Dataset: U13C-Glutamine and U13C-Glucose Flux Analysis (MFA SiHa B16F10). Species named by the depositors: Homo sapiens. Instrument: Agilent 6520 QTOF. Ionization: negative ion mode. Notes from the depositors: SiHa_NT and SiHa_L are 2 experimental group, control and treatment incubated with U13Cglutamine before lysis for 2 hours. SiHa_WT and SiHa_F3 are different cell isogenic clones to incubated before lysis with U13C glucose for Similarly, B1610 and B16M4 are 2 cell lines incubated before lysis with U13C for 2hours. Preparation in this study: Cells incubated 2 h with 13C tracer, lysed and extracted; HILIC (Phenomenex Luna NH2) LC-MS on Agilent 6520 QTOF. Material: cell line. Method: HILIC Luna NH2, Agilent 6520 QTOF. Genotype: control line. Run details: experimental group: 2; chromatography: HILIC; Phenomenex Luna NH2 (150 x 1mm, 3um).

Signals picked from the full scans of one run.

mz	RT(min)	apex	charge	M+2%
866.854	19.52	1.6e3	2	-
216.922	19.52	1.3e3	-	-
332.866	19.54	1.7e3	-	-
233.047	19.57	2.2e3	-	-
248.871	19.57	2.2e3	-	-
330.897	19.57	2.0e3	-	-
196.933	19.57	1.9e3	-	-
414.864	19.59	2.3e3	1	-
358.880	19.59	1.8e3	-	-
177.038	19.59	1.6e3	-	-
146.031	19.59	1.2e3	-	-
198.958	19.59	1.1e3	-	-
374.854	19.60	1.8e3	-	-
348.854	19.60	1.8e3	-	-
288.914	19.60	1.6e3	-	-
192.951	19.60	1.4e3	-	-
230.861	19.60	1.4e3	-	-
271.098	19.60	1.3e3	-	-
168.963	19.60	1.2e3	-	-
247.058	19.60	1.1e3	-	-
114.928	19.64	2.6e3	-	-
238.897	19.64	1.2e3	-	-
150.945	19.65	1.5e3	-	-
490.802	19.67	1.9e3	-	-
419.090	19.67	1.6e3	-	-
345.016	19.67	1.2e3	-	-
354.855	19.69	2.3e3	-	-
314.920	19.70	1.6e3	-	-
416.274	19.70	1.5e3	-	-
442.869	19.70	1.3e3	-	-
249.022	19.70	1.2e3	-	-
312.897	19.72	2.7e3	-	-
211.916	19.72	1.6e3	-	-
275.882	19.74	1.2e3	-	-
368.806	19.74	1.2e3	-	-
188.941	19.77	1.3e3	-	-
192.953	19.80	1.5e3	-	-
285.101	19.82	1.3e3	-	-
212.913	19.84	3.0e3	-	-
233.042	19.84	2.1e3	-	-
358.882	19.85	2.2e3	-	-
248.974	19.85	2.0e3	-	-
188.906	19.85	1.5e3	-	-
354.852	19.87	2.0e3	-	-
196.904	19.89	2.6e3	1	-
348.858	19.89	1.6e3	-	-
276.881	19.89	1.4e3	-	-
195.032	19.89	1.4e3	-	-
550.764	19.89	1.1e3	-	-
316.878	19.89	1.1e3	-	-
192.071	19.90	1.3e3	-	-
374.859	19.92	2.0e3	-	-
271.098	19.92	1.4e3	-	-
452.816	19.92	1.3e3	-	-
314.925	19.92	1.3e3	-	-
230.861	19.92	1.2e3	-	-
233.047	19.95	2.0e3	-	-
392.843	19.95	1.2e3	-	-
312.988	19.97	2.4e3	-	-
408.823	19.97	1.5e3	-	-
416.269	19.97	1.5e3	-	-
259.923	20.00	2.1e3	-	-
193.055	20.00	1.6e3	-	-
957.966	20.00	1.2e3	-	-
285.048	20.02	2.0e3	-	-
276.884	20.02	1.7e3	-	-
358.880	20.02	1.7e3	-	-
270.932	20.04	2.6e3	-	-
248.871	20.07	2.0e3	-	-
348.852	20.07	1.7e3	1	-
248.870	20.10	1.9e3	-	-
447.274	20.10	1.1e3	-	-
295.892	20.12	1.3e3	-	-
188.904	20.14	1.8e3	-	-
441.873	20.14	1.2e3	-	-
220.889	20.15	1.9e3	-	-
276.881	20.15	1.6e3	-	-
198.910	20.15	1.2e3	-	-
332.868	20.17	1.8e3	-	-
332.873	20.20	1.9e3	-	-
413.826	20.20	1.4e3	-	-
408.827	20.20	1.3e3	-	-
364.890	20.22	1.9e3	-	-
198.956	20.22	1.4e3	-	-
188.910	20.24	1.5e3	-	-
431.835	20.24	1.2e3	-	-
174.059	20.27	2.4e3	-	-
452.822	20.27	1.4e3	-	-
475.303	20.27	1.2e3	-	-
254.960	20.30	2.7e3	-	-
296.881	20.30	1.2e3	-	-
390.823	20.30	1.2e3	-	-
392.841	20.32	1.3e3	-	-
216.920	20.34	1.8e3	-	-
196.995	20.34	1.7e3	-	-
176.046	20.35	2.9e3	-	-
314.881	20.37	2.5e3	-	-
408.823	20.37	1.4e3	-	-
285.098	20.39	1.6e3	-	-
314.877	20.40	2.3e3	-	-
308.837	20.40	1.7e3	-	-
536.806	20.42	1.8e3	-	-
353.859	20.44	2.6e3	-	-
275.108	20.44	1.3e3	-	-
198.910	20.45	1.2e3	-	-
442.869	20.47	1.5e3	-	-
177.034	20.47	1.4e3	-	-
271.097	20.47	1.4e3	-	-
114.927	20.49	3.1e3	-	-
276.930	20.50	1.3e3	-	-
230.860	20.50	1.2e3	-	-
253.024	20.52	1.9e3	-	-
309.088	20.52	1.1e3	-	-
174.060	20.54	2.0e3	-	-
248.871	20.54	1.8e3	-	-
399.865	20.54	1.3e3	-	-
248.974	20.54	1.2e3	-	-
257.926	20.55	3.0e3	-	-
455.835	20.55	1.3e3	-	-
413.851	20.62	1.8e3	-	-
188.904	20.62	1.3e3	-	-
355.856	20.62	1.1e3	-	-
275.881	20.65	1.6e3	-	-
392.846	20.65	1.4e3	-	-
208.072	20.65	1.3e3	-	-
195.934	20.65	1.2e3	-	-
114.927	20.67	2.4e3	-	-
693.727	20.69	1.2e3	-	-
270.933	20.70	2.6e3	-	-
399.861	20.70	1.5e3	-	-
192.071	20.70	1.2e3	-	-
353.856	20.72	2.8e3	-	-
416.272	20.74	1.4e3	-	-
208.936	20.75	2.5e3	-	-
288.911	20.77	2.2e3	-	-
314.876	20.79	2.3e3	-	-
332.875	20.80	2.0e3	-	-
340.893	20.80	1.3e3	-	-
174.062	20.82	1.6e3	-	-
264.010	20.84	1.4e3	-	-
580.818	20.84	1.2e3	-	-
177.036	20.85	1.4e3	-	-
520.847	20.85	1.4e3	-	-
332.880	20.89	1.8e3	-	-
392.851	20.89	1.4e3	-	-
195.938	20.89	1.2e3	-	-
595.788	20.89	1.2e3	-	-
271.881	20.90	1.4e3	-	-
309.086	20.92	1.2e3	-	-
368.804	20.95	1.3e3	-	-
312.986	20.99	2.0e3	-	-
314.922	20.99	1.4e3	-	-
596.803	20.99	1.3e3	-	-
330.849	21.00	2.4e3	-	-
296.884	21.00	1.2e3	-	-
408.823	21.02	1.6e3	-	-
264.008	21.04	1.8e3	-	-
270.932	21.09	2.8e3	-	-
254.959	21.09	2.6e3	-	-
330.998	21.09	1.3e3	-	-
312.984	21.10	1.7e3	-	-
174.061	21.12	2.2e3	-	-
488.982	21.12	2.1e3	-	-
525.936	21.12	2.0e3	-	-
509.960	21.12	1.8e3	-	-
285.095	21.12	1.2e3	-	-
550.766	21.14	1.8e3	-	-
312.838	21.14	1.2e3	-	-
271.097	21.14	1.1e3	-	-
482.961	21.15	2.8e3	1	-
705.992	21.15	1.3e3	-	-
429.999	21.15	1.2e3	-	-
630.790	21.15	1.2e3	1	-
408.012	21.17	3.6e3	1	-
374.851	21.17	2.2e3	-	-
332.879	21.17	2.2e3	-	-
520.846	21.17	1.9e3	-	-
410.019	21.17	1.7e3	-	-
402.995	21.17	1.6e3	-	-
485.979	21.17	1.2e3	-	-
195.035	21.19	1.8e3	-	-
509.966	21.19	1.8e3	-	-
492.797	21.19	1.6e3	1	-
288.915	21.19	1.3e3	-	-
526.937	21.19	1.2e3	-	-
195.940	21.19	1.2e3	-	-
330.900	21.20	2.3e3	-	-
348.861	21.20	1.8e3	-	-
196.909	21.22	3.3e3	-	-
436.970	21.22	2.5e3	-	-
489.986	21.22	2.4e3	-	-
208.072	21.22	1.6e3	-	-
408.821	21.22	1.4e3	-	-
373.865	21.22	1.3e3	-	-
216.920	21.22	1.2e3	-	-
307.080	21.24	1.7e3	-	-
490.989	21.24	1.6e3	-	-
158.930	21.24	1.2e3	-	-
416.270	21.25	1.3e3	-	-
486.976	21.25	1.2e3	-	-
265.006	21.25	1.1e3	-	-
551.812	21.27	1.8e3	-	-
264.011	21.27	1.5e3	-	-
233.043	21.29	1.9e3	-	-
248.872	21.30	1.3e3	-	-
374.858	21.32	2.3e3	-	-
332.875	21.32	2.0e3	-	-
509.984	21.32	1.6e3	-	-
547.942	21.34	1.9e3	-	-
195.033	21.34	1.9e3	-	-
553.816	21.34	1.8e3	-	-
512.004	21.34	1.7e3	-	-
552.960	21.34	1.5e3	-	-
314.885	21.35	2.5e3	-	-
176.979	21.35	2.0e3	-	-
570.954	21.35	1.9e3	-	-
296.880	21.35	1.3e3	-	-
308.083	21.37	2.3e3	-	-
453.021	21.37	1.8e3	-	-
276.931	21.37	1.4e3	-	-
193.056	21.37	1.2e3	-	-
276.883	21.39	2.6e3	-	-
448.002	21.39	2.2e3	-	-
565.937	21.39	2.0e3	-	-
507.995	21.39	1.6e3	-	-
195.935	21.39	1.2e3	-	-
177.037	21.40	1.5e3	-	-
492.796	21.40	1.4e3	-	-
532.986	21.42	3.3e3	-	-
550.956	21.42	1.2e3	-	-
448.988	21.42	1.1e3	-	-
549.955	21.44	1.7e3	-	-
427.023	21.44	1.3e3	-	-
198.954	21.44	1.2e3	-	-
330.995	21.44	1.2e3	-	-
553.820	21.45	1.8e3	-	-
509.000	21.45	1.6e3	-	-
340.897	21.47	1.4e3	-	-
597.810	21.47	1.2e3	-	-
272.882	21.50	2.6e3	-	-
195.939	21.50	1.6e3	-	-
514.947	21.50	1.4e3	-	-
491.806	21.50	1.4e3	-	-
452.819	21.52	1.7e3	-	-
512.795	21.52	1.2e3	-	-
332.882	21.54	2.5e3	-	-
379.909	21.54	2.1e3	-	-
275.107	21.54	1.4e3	-	-
581.814	21.54	1.4e3	1	-
434.834	21.54	1.2e3	-	-
356.995	21.55	2.0e3	-	-
320.887	21.55	1.4e3	-	-
211.914	21.55	1.2e3	-	-
188.904	21.55	1.2e3	-	-
254.960	21.57	2.4e3	-	-
317.891	21.57	1.9e3	-	-
390.823	21.57	1.2e3	-	-
551.805	21.59	1.4e3	-	-
551.815	21.60	1.6e3	-	-
276.928	21.60	1.5e3	-	-
538.804	21.62	1.2e3	-	-
452.822	21.64	1.9e3	-	-
296.881	21.64	1.3e3	-	-
271.099	21.65	1.3e3	-	-
595.792	21.67	1.8e3	-	-
390.815	21.69	1.4e3	-	-
373.864	21.69	1.2e3	-	-
434.972	21.74	1.8e3	-	-
330.996	21.74	1.3e3	-	-
967.002	21.74	1.2e3	-	-
134.974	21.75	1.9e3	-	-
176.980	21.77	2.1e3	-	-
288.912	21.77	1.2e3	-	-
270.932	21.79	2.2e3	-	-
285.098	21.80	1.4e3	-	-
332.883	21.82	2.5e3	-	-
330.898	21.82	2.2e3	-	-
233.045	21.82	2.1e3	-	-
196.992	21.82	1.4e3	-	-
174.061	21.84	1.9e3	-	-
450.802	21.84	1.2e3	-	-
478.838	21.85	1.7e3	-	-
177.036	21.87	1.6e3	-	-
216.918	21.89	1.4e3	-	-
195.939	21.89	1.1e3	-	-
595.798	21.90	1.9e3	-	-
211.914	21.90	1.3e3	-	-
434.833	21.90	1.2e3	-	-
272.880	21.92	2.3e3	-	-
193.056	21.92	1.5e3	-	-
296.877	21.92	1.3e3	-	-
983.000	21.92	1.2e3	-	-
348.857	21.94	2.2e3	-	-
516.816	21.94	2.0e3	-	-
596.811	21.95	2.6e3	-	-
806.988	21.95	1.3e3	-	-
192.071	21.95	1.2e3	-	-
254.958	21.97	2.5e3	-	-
392.848	21.97	1.9e3	-	-
272.885	21.99	2.2e3	-	-
174.059	21.99	1.9e3	-	-
340.897	21.99	1.6e3	-	-
433.292	21.99	1.1e3	-	-
332.879	22.00	2.7e3	-	-
408.826	22.02	2.1e3	-	-
957.964	22.02	1.6e3	-	-
1001.917	22.02	1.5e3	-	-
259.922	22.04	3.7e3	-	-
581.815	22.04	1.4e3	-	-
270.931	22.09	2.4e3	-	-
296.879	22.10	1.3e3	-	-
285.096	22.12	1.4e3	-	-
264.010	22.12	1.4e3	-	-
314.880	22.14	3.4e3	-	-
276.881	22.14	2.4e3	-	-
276.931	22.14	1.8e3	-	-
356.851	22.15	1.2e3	-	-
233.042	22.19	1.9e3	-	-
308.082	22.19	1.8e3	-	-
376.849	22.20	1.3e3	-	-
332.882	22.22	2.6e3	-	-
999.922	22.22	1.3e3	-	-
320.884	22.22	1.3e3	-	-
698.755	22.22	1.2e3	-	-
260.920	22.24	2.8e3	-	-
431.830	22.29	1.8e3	-	-
177.038	22.30	1.3e3	-	-
442.871	22.32	3.4e3	-	-
285.049	22.32	2.0e3	-	-
551.810	22.32	1.6e3	-	-
598.822	22.32	1.1e3	-	-
196.904	22.34	2.7e3	-	-
320.886	22.34	1.3e3	-	-
208.072	22.37	1.4e3	-	-
512.791	22.37	1.2e3	-	-
348.859	22.39	2.2e3	-	-
285.046	22.39	1.8e3	-	-
390.823	22.39	1.5e3	-	-
276.926	22.42	1.5e3	-	-
516.817	22.44	1.6e3	-	-
699.794	22.44	1.5e3	-	-
264.006	22.44	1.2e3	-	-
516.804	22.45	1.8e3	-	-
778.774	22.47	1.1e3	-	-
762.764	22.49	1.3e3	-	-
255.233	22.49	1.2e3	-	-
168.964	22.50	1.7e3	-	-
382.904	22.52	1.1e3	-	-
561.809	22.54	1.3e3	-	-
330.997	22.55	1.4e3	-	-
320.885	22.55	1.3e3	-	-
316.875	22.55	1.2e3	-	-
272.884	22.59	2.4e3	-	-
450.790	22.59	1.2e3	-	-
276.884	22.60	2.5e3	-	-
983.001	22.60	1.4e3	-	-
684.787	22.60	1.3e3	-	-
192.070	22.60	1.1e3	-	-
408.827	22.62	2.2e3	-	-
358.881	22.67	2.6e3	-	-
320.887	22.67	1.7e3	-	-
264.008	22.69	1.4e3	-	-
330.849	22.70	3.1e3	-	-
538.805	22.70	1.6e3	-	-
806.987	22.70	1.3e3	-	-
702.797	22.70	1.2e3	-	-
308.080	22.72	1.5e3	-	-
254.957	22.75	2.2e3	-	-
597.817	22.75	1.7e3	-	-
196.994	22.75	1.5e3	-	-
362.896	22.77	1.5e3	-	-
390.814	22.77	1.5e3	-	-
195.939	22.77	1.4e3	-	-
544.847	22.79	1.6e3	1	-
422.863	22.79	1.3e3	-	-
708.774	22.79	1.2e3	-	-
486.805	22.79	1.2e3	-	-
561.818	22.80	1.4e3	-	-
350.857	22.80	1.2e3	-	-
216.916	22.82	1.4e3	-	-
551.198	22.82	1.2e3	-	-
562.830	22.82	1.2e3	-	-
438.881	22.87	1.3e3	-	-
551.807	22.89	2.0e3	-	-
491.803	22.92	1.4e3	-	-
276.926	22.94	1.5e3	-	-
623.822	22.94	1.5e3	-	-
598.818	22.94	1.4e3	-	-
313.901	22.94	1.3e3	-	-
319.887	22.95	1.8e3	-	-
705.991	22.95	1.3e3	-	-
330.900	22.97	1.6e3	-	-
434.838	22.97	1.5e3	-	-
196.991	22.97	1.1e3	-	-
431.834	22.99	2.5e3	-	-
296.880	22.99	1.3e3	-	-
270.930	23.02	1.9e3	-	-
999.922	23.02	1.6e3	-	-
176.932	23.04	3.4e3	-	-
595.797	23.04	2.4e3	-	-
